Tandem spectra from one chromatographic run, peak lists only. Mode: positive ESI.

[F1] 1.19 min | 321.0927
  247.0561 65
  234.0437 49
  233.0403 731
  229.0091 171
  219.0249 50
  133.0242 52
  62.9829 1000

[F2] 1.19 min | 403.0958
  275.0512 93
  247.0558 105
  234.0436 75
  233.0403 1000
  229.0091 160
  133.0244 51
  62.9829 392

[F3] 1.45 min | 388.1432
  277.9438 117
  276.9550 288
  275.9481 1000
  183.9522 43
  112.0224 323

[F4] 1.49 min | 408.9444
  407.2144 1000
  350.1336 148
  275.9479 385
  248.1016 545
  246.0744 292
  245.1613 486
  228.1350 277
  187.9760 296
  132.9964 729
  86.0975 679

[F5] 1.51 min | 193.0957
  193.0957 1000
  136.0764 149
  128.8378 63
  125.9844 66

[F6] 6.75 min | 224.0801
  224.0803 1000
  222.0245 540
  180.9239 60
  127.0376 57
  113.0103 477
  112.0179 106
  111.0147 642
  92.0476 67

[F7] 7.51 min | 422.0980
  422.0980 132
  312.0883 149
  311.0839 716
  283.0889 356
  220.0609 114
  220.0435 104
  219.0577 1000
  201.0472 122
  145.0767 88
  112.0223 228

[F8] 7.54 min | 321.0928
  234.0439 42
  233.0404 499
  229.0092 158
  219.0246 47
  62.9829 1000

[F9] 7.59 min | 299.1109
  299.1110 1000
  272.0830 8
  271.0797 76
  225.0743 41
  212.0615 8
  211.0586 105
  84.0818 17

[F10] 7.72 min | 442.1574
  442.1575 1000
  397.1554 65
  396.1519 280
  294.0807 33
  278.1103 29
  262.0912 40

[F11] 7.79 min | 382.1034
  382.1032 1000
  337.1010 55
  336.0977 272
  294.0809 13
  278.1100 44
  262.0911 15

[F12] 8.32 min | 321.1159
  280.0974 177
  279.0941 1000
  233.0405 100
  62.9829 180

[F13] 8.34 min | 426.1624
  426.1626 1000
  381.1606 75
  380.1572 307
  294.0812 23
  278.1101 14
  262.0916 35

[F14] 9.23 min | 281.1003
  281.1005 204
  279.0941 1000
  220.0611 97
  219.0577 156

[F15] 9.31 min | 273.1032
  273.1030 1000
  272.1190 211
  272.0942 8

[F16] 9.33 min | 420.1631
  420.1633 261
  276.0941 49
  264.1025 146
  263.0992 1000
  159.0750 116
  158.0719 920

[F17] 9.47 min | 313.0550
  313.0551 1000
  297.1145 28
  287.1295 6
  273.1030 63
  255.0158 17
  254.0222 12
  253.0188 85
  219.0574 24
  130.0658 5

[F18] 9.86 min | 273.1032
  273.1030 1000
  272.1190 392

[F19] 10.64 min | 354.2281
  277.1805 50
  222.1216 113
  221.1180 829
  203.1073 75
  175.1124 122
  86.0328 41
  85.0294 1000
  57.0711 44

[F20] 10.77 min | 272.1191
  272.1190 1000
  270.1030 7

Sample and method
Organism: Homo sapiens
Instrument: Q Exactive
Material: cultured cells
Study: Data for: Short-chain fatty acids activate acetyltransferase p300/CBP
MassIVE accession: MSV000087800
